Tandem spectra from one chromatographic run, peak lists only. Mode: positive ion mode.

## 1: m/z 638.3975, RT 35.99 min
184.078:100 477.780:67 638.397:61 163.075:59 259.168:59 211.163:55 306.368:52 321.207:52 442.080:50 160.115:49 177.118:49 578.356:49 124.079:47 133.088:47 577.340:47 281.922:45 603.363:43 498.652:42 506.292:42 407.237:41 489.657:41 52.038:41

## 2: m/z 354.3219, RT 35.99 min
331.310:100 264.267:82 184.074:77 313.290:74 308.261:43 163.113:41 314.299:38 264.203:34 123.111:33 125.002:33 133.832:32 296.262:31 129.067:31 315.258:31 130.885:30 166.131:30 264.743:30 343.781:30 117.068:29 332.302:29 313.172:28 330.008:28

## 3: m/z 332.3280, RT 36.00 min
332.327:100 316.304:48 330.185:35 307.218:33 330.156:33 91.051:32 223.123:32 329.282:32 240.269:31 291.806:31 198.977:30 243.048:30 242.271:27

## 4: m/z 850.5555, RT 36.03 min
599.501:100 808.017:79 850.561:60 848.550:57 723.493:55 133.092:53 146.980:48 782.570:46 577.522:43 184.072:42 281.167:40 397.739:37 427.264:35 242.933:32 177.110:29 192.134:29 333.223:29 133.108:28 289.697:28 131.094:28 569.368:26 126.138:26

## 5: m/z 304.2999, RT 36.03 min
304.300:100 212.239:43 225.090:28 91.060:26 149.138:24 202.086:24 137.013:20 207.134:18 173.134:17 302.182:17 48.944:16 221.158:16 105.071:15 128.954:15 243.206:12 289.166:12

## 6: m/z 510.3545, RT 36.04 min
184.079:100 507.218:40 199.033:34 311.176:32 118.088:31 104.111:30 274.064:30 335.070:30 366.321:30 400.926:30 449.208:30 492.358:30 508.249:29 447.212:27 508.307:27 275.795:27 342.868:27 508.377:26 352.914:25 507.310:25 392.120:25 441.416:23

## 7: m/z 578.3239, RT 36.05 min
578.329:100 167.979:65 120.964:41 415.209:41 535.310:38 121.852:37 575.403:37 185.983:35 576.373:35 437.297:32 438.292:32 429.326:31 337.279:30 184.074:30 416.344:28 372.161:26 501.071:26 525.549:26 575.266:26 330.886:25 390.295:23 575.357:23

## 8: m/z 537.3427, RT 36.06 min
537.345:100 244.168:31 226.968:31 303.175:31 155.011:30 184.080:29 535.343:28 171.109:28 316.860:27 445.352:27 199.095:27 133.090:25 365.262:25 517.354:24 127.067:23 253.265:23 380.253:23 452.958:23 495.336:23 478.388:22 264.252:22 408.767:21

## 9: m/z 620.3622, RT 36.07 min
617.450:100 184.077:85 188.112:56 242.165:52 329.199:52 231.135:51 147.101:46 617.384:45 618.473:45 174.148:44 304.214:44 235.155:44 533.305:44 389.274:43 146.984:41 426.250:40 249.171:39 138.100:38 231.146:38 446.275:38 311.201:38 381.219:38

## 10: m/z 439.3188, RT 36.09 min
439.314:100 265.197:45 399.184:42 175.149:41 375.214:40 359.252:39 393.326:38 421.350:38 371.169:37 119.028:36 136.941:36 187.140:36 233.187:36 78.884:34 375.749:34 387.284:31 225.219:30 305.263:28 266.283:27 298.354:27 437.024:27 437.223:23

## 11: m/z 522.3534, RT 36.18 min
339.282:100 522.348:78 184.071:70 451.275:50 265.281:48 422.326:42 460.390:42 185.081:39 479.308:39 519.323:38 520.335:38 393.901:37 104.111:36 314.997:36 520.824:35 520.243:32 213.115:30 270.288:30 337.276:30 222.247:29 421.276:28 445.939:28

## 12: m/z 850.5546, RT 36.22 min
782.566:100 807.999:98 850.547:68 723.494:65 146.982:59 783.564:50 848.546:48 175.135:44 282.169:42 808.063:42 784.565:41 524.670:41 780.526:40 780.565:40 752.541:39 754.501:39 295.185:38 569.406:37 381.238:34 109.075:33 281.197:33 391.278:33

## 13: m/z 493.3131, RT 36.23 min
493.314:100 419.254:38 235.992:32 289.947:31 184.068:29 266.981:28 313.214:28 400.074:25 425.154:25 364.256:25 490.811:24 409.777:23 155.066:22 382.828:22 442.377:20 427.256:19 451.237:19 142.018:18 140.949:18 373.232:18 491.322:18 424.982:16

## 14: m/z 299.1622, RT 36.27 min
299.161:100 285.122:36 256.279:29 110.977:27 145.063:26 141.129:25 148.159:23 244.927:22 296.995:22 297.163:21 239.222:20 274.898:20 195.926:19 297.224:17 186.164:16 216.068:4 291.116:4

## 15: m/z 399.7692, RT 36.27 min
339.220:100 109.103:33 359.282:29 118.121:27 384.284:27 93.036:26 184.081:25 281.247:25 331.219:25 293.190:24 215.181:24 357.138:24 245.117:23 392.360:23 131.076:23 329.242:23 357.234:23 245.176:22 321.192:21 321.226:21 397.322:21 163.013:21

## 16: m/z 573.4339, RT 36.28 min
573.426:100 231.123:34 180.951:28 297.245:28 160.989:27 460.855:27 177.001:26 260.169:26 346.233:26 389.300:26 142.077:25 571.363:25 290.177:24 147.110:24 389.326:23 235.143:23 340.871:23 570.355:23 145.103:22 532.753:22 370.889:22 300.156:21

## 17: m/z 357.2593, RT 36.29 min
357.262:100 337.203:36 355.426:35 211.192:34 222.900:34 333.308:33 240.917:31 274.710:30 314.301:28 331.291:28 283.878:28 205.199:26 332.309:25 268.178:24 135.065:23 338.903:23 321.239:22 311.215:21 355.332:21 296.286:20 288.949:19 341.301:8

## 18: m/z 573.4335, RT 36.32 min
573.432:100 564.010:41 545.297:34 345.177:33 465.241:33 387.295:31 553.004:30 135.054:30 202.117:29 403.286:29 98.988:29 105.112:28 104.103:27 571.348:27 321.175:27 106.056:24 175.133:24 389.357:24 457.872:24 478.330:24 570.387:24 569.335:24

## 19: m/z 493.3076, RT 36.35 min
490.811:100 240.926:86 420.363:66 355.291:65 254.139:64 243.113:56 271.159:51 435.246:50 490.357:40 382.844:38 491.269:38 422.244:36 451.301:36 270.070:35 327.294:32 312.880:31 166.886:30 251.131:30 317.685:30 337.268:29 381.168:21 115.110:20

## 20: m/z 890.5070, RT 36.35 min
754.522:100 568.353:56 822.533:56 550.374:49 146.995:46 600.495:43 832.343:43 810.527:43 191.129:42 301.153:41 605.372:41 695.464:41 428.276:39 502.349:39 549.480:39 570.407:38 657.940:38 755.563:38 203.158:36 526.334:35 457.289:34 497.179:34

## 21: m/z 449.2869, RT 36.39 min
449.287:100 427.318:25 377.196:24 280.295:22 277.240:21 209.117:20 307.204:20 321.218:20 337.148:20 278.898:19 199.087:16 336.830:16 447.297:16 378.104:15 184.065:15 311.201:15 428.836:15 226.752:14 340.226:14 400.023:12 445.272:12 397.085:11

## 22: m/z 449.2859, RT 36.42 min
449.290:100 447.141:44 383.135:31 327.157:28 220.065:28 144.052:26 310.180:24 211.131:24 215.076:23 135.003:22 289.216:22 447.288:21 427.330:20 186.170:19 446.334:19 357.231:16 359.026:16 363.186:15 444.269:14 400.356:13 270.966:10 384.838:8

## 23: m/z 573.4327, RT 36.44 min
573.439:100 215.143:38 183.125:37 460.530:36 313.203:33 571.466:32 165.100:32 478.305:32 226.953:30 184.076:29 238.893:29 230.205:29 571.349:29 217.096:28 313.270:28 511.284:27 367.225:26 413.230:26 465.224:26 461.816:25 276.000:24 294.284:24

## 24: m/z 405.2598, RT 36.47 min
184.074:100 386.760:72 363.293:68 271.149:66 293.149:61 264.276:60 262.254:56 266.744:56 354.669:53 337.177:50 399.351:50 134.998:47 315.216:47 264.883:45 311.185:45 354.302:44 386.787:44 397.323:44 125.002:43 312.201:42 327.200:42 350.115:42

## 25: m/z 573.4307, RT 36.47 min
573.436:100 313.249:29 158.960:28 184.073:25 555.290:25 155.019:25 194.998:25 427.310:25 535.286:24 156.090:23 395.304:23 226.956:22 389.307:22 147.108:21 313.277:21 464.774:21 301.256:20 107.045:20 409.709:20 512.922:20 570.265:20 239.060:19

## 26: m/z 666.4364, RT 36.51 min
184.074:100 666.443:36 213.115:24 664.416:24 373.017:22 421.256:22 287.184:21 366.224:21 450.275:20 252.169:19 238.141:18 374.051:18 337.221:18 487.297:18 263.164:17 334.884:17 341.863:17 215.140:17 229.145:17 133.083:16 71.040:16 445.285:16

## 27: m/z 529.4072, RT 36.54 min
529.403:100 525.828:30 526.293:22 341.319:21 241.213:20 247.073:20 361.094:20 316.194:19 513.805:18 526.850:18 428.317:17 204.937:16 278.915:16 391.326:16 461.167:16 160.904:15 463.095:15 312.194:15 431.281:15 181.018:14 311.313:14 342.297:14

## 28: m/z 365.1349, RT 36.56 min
365.140:100 48.037:20 362.243:20 161.126:17 166.067:16 226.958:16 267.055:15 243.107:15 363.201:15 262.252:14 363.144:13 284.296:12 135.123:12 359.233:12 123.113:11 281.808:10 363.243:10 277.184:8 252.181:6

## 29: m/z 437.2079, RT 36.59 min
63.933:100 348.242:98 172.083:93 375.163:86 435.134:77 201.120:65 215.946:60 106.953:58 303.874:56 161.007:54 371.167:54 391.258:54 238.884:53 365.140:53 421.310:53 368.274:51 213.161:49 406.182:44 258.111:42 341.073:40 224.142:16 52.007:11

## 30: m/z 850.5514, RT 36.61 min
146.984:100 807.985:75 848.546:53 421.230:48 597.479:43 782.841:39 599.484:35 782.548:32 575.503:31 850.558:30 352.735:30 721.454:30 848.511:30 389.239:28 599.523:27 808.989:27 442.942:27 774.961:27 780.529:26 253.139:25 312.190:25 304.210:24

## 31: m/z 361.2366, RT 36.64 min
361.239:100 342.241:80 158.967:41 326.269:38 296.245:37 291.056:32 344.194:32 302.254:31 226.947:30 261.029:28 358.239:26 255.009:23 158.985:21 314.693:21 282.145:13

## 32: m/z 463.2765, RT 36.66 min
463.281:100 399.253:99 47.068:43 184.084:37 460.318:34 155.113:30 299.171:30 423.369:30 199.078:29 282.035:28 271.165:27 286.201:27 291.236:27 397.164:27 321.143:26 461.282:25 395.280:24 420.779:24 235.076:23 372.852:23 399.315:22 135.109:22

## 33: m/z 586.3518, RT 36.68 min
299.136:100 399.836:31 146.987:27 293.694:23 257.128:21 365.205:21 267.186:20 266.279:20 367.226:19 75.042:19 272.178:18 300.145:18 453.335:18 550.338:18 212.126:18 163.144:18 344.985:18 117.075:17 142.018:17 199.095:17 205.156:17 311.295:16

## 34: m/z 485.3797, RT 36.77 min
485.377:100 482.825:83 240.078:62 483.451:58 341.308:56 483.343:51 384.179:50 226.124:48 420.856:47 483.312:47 371.176:44 129.984:42 417.359:42 421.219:42 482.315:41 483.254:39 166.201:38 338.332:38 450.747:38 467.439:38 468.295:35 123.113:34

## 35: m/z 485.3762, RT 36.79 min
485.377:100 483.339:76 482.810:65 188.953:38 482.751:37 458.693:33 459.903:33 315.293:31 267.988:30 442.728:30 478.209:28 482.313:27 399.779:27 241.145:26 292.240:26 280.864:25 311.183:25 322.851:24 225.162:23 385.271:23 421.251:23 453.211:23

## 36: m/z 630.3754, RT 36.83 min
628.388:100 133.085:45 197.127:43 253.160:42 177.112:42 545.477:42 391.981:39 447.514:38 191.128:37 146.975:36 214.141:36 423.159:36 263.199:35 344.899:35 425.756:34 439.770:34 258.187:34 353.291:34 505.660:33 547.848:33 105.110:32 295.212:32

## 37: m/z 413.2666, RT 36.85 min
413.272:100 371.252:50 219.272:45 411.082:44 216.127:43 255.199:39 372.264:39 227.186:38 372.134:38 410.775:38 217.034:37 384.884:37 311.165:36 341.238:34 385.200:33 302.247:30 392.147:30 298.875:29 309.260:29 411.300:29 116.987:28 333.161:28

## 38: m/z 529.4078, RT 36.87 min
529.404:100 104.105:23 391.777:21 178.037:19 283.250:19 271.286:19 399.752:19 410.236:19 253.129:18 526.522:18 329.214:18 527.391:18 527.519:18 284.283:17 151.087:16 526.589:16 422.256:15 514.337:15 421.219:14 509.289:14 526.801:14 403.797:14

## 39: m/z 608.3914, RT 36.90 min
184.076:100 606.400:81 608.394:36 606.866:36 605.400:35 252.159:32 289.139:31 266.176:30 501.966:30 255.235:29 223.144:28 169.110:27 407.249:27 177.107:26 227.198:26 606.621:25 497.374:25 606.571:25 505.210:24 523.291:23 145.096:23 215.149:23

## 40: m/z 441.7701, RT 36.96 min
441.764:100 332.212:39 345.224:37 269.247:32 320.153:32 439.259:31 207.111:29 383.314:29 400.388:29 439.311:29 184.073:28 440.247:26 228.192:25 311.172:24 421.293:24 389.906:24 189.090:19 426.751:19 405.169:17 243.132:16 307.100:13

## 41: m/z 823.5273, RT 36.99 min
184.074:100 752.536:43 820.528:42 549.490:41 823.522:39 754.534:37 820.601:33 753.521:32 777.483:28 371.219:27 821.484:27 571.488:27 165.105:25 237.231:25 253.171:25 303.199:25 323.689:24 412.770:24 820.662:23 808.580:22 318.217:22 377.223:22

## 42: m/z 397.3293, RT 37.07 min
397.329:100 339.212:39 124.997:23 352.353:22 262.313:22 324.293:21 338.196:21 382.660:21 183.114:20 282.229:20 375.282:20 184.072:19 252.225:19 385.790:19 311.274:19 379.311:19 185.083:18 236.233:18 243.144:18 339.005:18 339.668:18 139.104:18

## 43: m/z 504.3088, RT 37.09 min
504.308:100 461.239:29 341.318:23 201.052:22 120.964:21 461.301:20 462.268:19 341.289:18 265.284:17 429.160:17 180.978:17 502.384:17 232.082:16 343.302:15 489.353:15 216.062:15 475.309:15 312.190:14 439.312:14 377.242:13 461.272:13 227.990:13

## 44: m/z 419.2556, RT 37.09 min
419.252:100 255.202:37 146.975:35 275.158:33 417.270:32 157.023:30 416.108:30 296.765:29 281.924:28 130.047:27 321.139:27 321.242:27 319.192:26 334.037:25 417.229:24 351.108:24 184.092:23 221.060:22 264.135:22 121.098:21 245.113:21 321.199:21

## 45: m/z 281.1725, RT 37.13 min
281.172:100 279.091:41 149.024:26 188.232:26 264.155:24 279.204:22 123.937:21 219.195:21 251.149:21 278.915:21 210.966:20 279.174:17 256.058:16 201.140:16 276.291:16 219.169:10

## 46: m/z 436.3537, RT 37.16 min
436.352:100 184.073:42 98.981:26 434.346:22 149.019:21 258.961:21 264.109:21 122.106:18 107.082:18 381.306:18 391.187:17 148.002:16 325.903:16 404.147:16 125.001:16 343.129:16 388.827:15 359.150:15 356.904:14 373.163:14 406.972:14 361.180:14

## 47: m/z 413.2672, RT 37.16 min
411.087:100 413.273:73 298.158:34 411.215:32 411.313:31 411.255:29 137.002:28 388.051:28 393.203:28 367.206:26 179.145:24 184.073:24 192.184:24 296.906:24 353.284:24 369.332:24 393.321:24 163.151:23 345.239:23 191.011:21 319.200:21 372.157:21

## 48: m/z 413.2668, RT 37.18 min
413.267:100 189.018:63 393.361:59 411.088:52 321.196:42 217.201:41 162.137:40 368.228:37 375.313:37 410.361:37 371.159:35 396.459:35 112.991:34 190.177:34 111.983:31 160.130:30 337.195:30 379.299:30 324.261:29 187.148:29 343.247:29 410.304:28

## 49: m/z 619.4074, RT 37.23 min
619.400:100 314.179:38 184.073:35 577.367:33 344.903:28 363.277:27 488.549:26 289.870:25 406.183:24 487.271:24 189.076:23 583.879:23 251.210:22 255.136:22 315.181:22 271.156:22 279.088:21 147.111:21 194.124:20 226.944:20 617.448:20 142.946:19

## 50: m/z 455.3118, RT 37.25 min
455.313:100 413.265:42 437.306:41 191.770:39 438.300:33 354.231:27 438.342:26 436.294:26 169.097:25 368.251:24 400.281:24 163.017:23 419.258:23 190.921:22 353.247:22 165.090:22 421.227:22 408.201:21 399.347:20 350.416:19 256.179:18 401.276:18

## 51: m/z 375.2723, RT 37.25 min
375.268:100 74.993:39 139.041:33 300.153:33 137.046:31 255.190:31 206.000:25 250.293:25 258.888:25 213.156:24 355.298:24 373.248:24 362.171:23 117.038:23 138.039:21 373.217:19 214.901:18 287.218:16 135.114:13

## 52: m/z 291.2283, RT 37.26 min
219.920:100 267.052:86 289.193:82 222.989:80 289.169:71 233.190:67 187.102:65 226.968:65 260.163:65 235.973:63 273.206:35

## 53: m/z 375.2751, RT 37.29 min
137.046:100 375.280:91 332.720:40 373.270:36 212.132:32 118.071:30 137.072:30 184.068:29 222.906:26 371.169:26 161.134:25 286.225:23 117.114:22 138.051:21 178.024:21 348.309:17

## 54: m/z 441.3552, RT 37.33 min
441.354:100 213.106:63 217.043:56 237.077:54 439.313:50 395.336:46 437.360:45 438.384:44 147.120:42 371.165:41 60.890:37 439.184:37 367.298:34 415.931:34 329.149:31 401.328:31 341.172:29 373.686:29 357.844:23 340.218:19

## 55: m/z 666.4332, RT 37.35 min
666.436:100 146.979:92 343.209:54 370.245:50 374.020:49 503.311:49 584.142:46 351.865:45 663.478:45 281.841:44 323.699:44 230.072:43 401.232:43 231.144:42 310.180:42 442.782:42 413.241:41 455.942:41 634.385:41 209.122:41 215.154:41 239.124:41

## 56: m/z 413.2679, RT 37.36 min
413.263:100 149.131:28 142.963:25 319.327:24 378.869:24 294.195:24 411.227:24 222.914:23 411.181:23 173.086:22 301.128:22 263.144:20 410.389:20 294.072:19 300.904:19 163.011:19 309.172:18 411.078:18 151.070:17 397.282:16 214.114:13 320.195:13

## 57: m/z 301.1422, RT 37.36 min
285.112:100 247.085:98 209.119:94 69.986:90 277.200:82 205.982:71 212.245:71 294.983:71 104.908:67 249.193:63 232.179:53 245.067:51

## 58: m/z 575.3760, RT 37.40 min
575.373:100 573.364:37 411.767:34 573.427:30 301.145:24 571.970:21 184.068:20 288.199:19 504.771:18 572.698:18 397.092:15 561.348:15 572.270:15 357.197:14 314.280:14 164.110:13 313.270:13 248.064:13 389.292:13 388.211:12 560.373:11 349.270:11

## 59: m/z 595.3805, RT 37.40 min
595.378:100 592.397:45 592.428:38 593.409:38 436.262:36 390.923:27 184.078:25 478.322:23 512.795:23 371.210:23 567.352:22 593.446:22 227.192:21 301.142:21 537.297:20 593.304:20 147.060:19 224.166:19 580.313:19 591.450:19 156.070:19 576.425:19

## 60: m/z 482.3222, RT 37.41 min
341.304:100 342.309:66 151.153:32 302.143:29 414.253:26 107.086:26 333.921:25 146.983:23 479.317:23 310.299:22 153.128:19 439.354:19 413.250:18 268.190:17 478.218:17 370.896:16 447.073:14 348.814:14 341.036:12 381.281:12 111.078:11 412.995:11

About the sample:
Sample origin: Mus musculus
Acquired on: maXis
This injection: material: brain
Data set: Autism MIA mouse model 20140808
Accession: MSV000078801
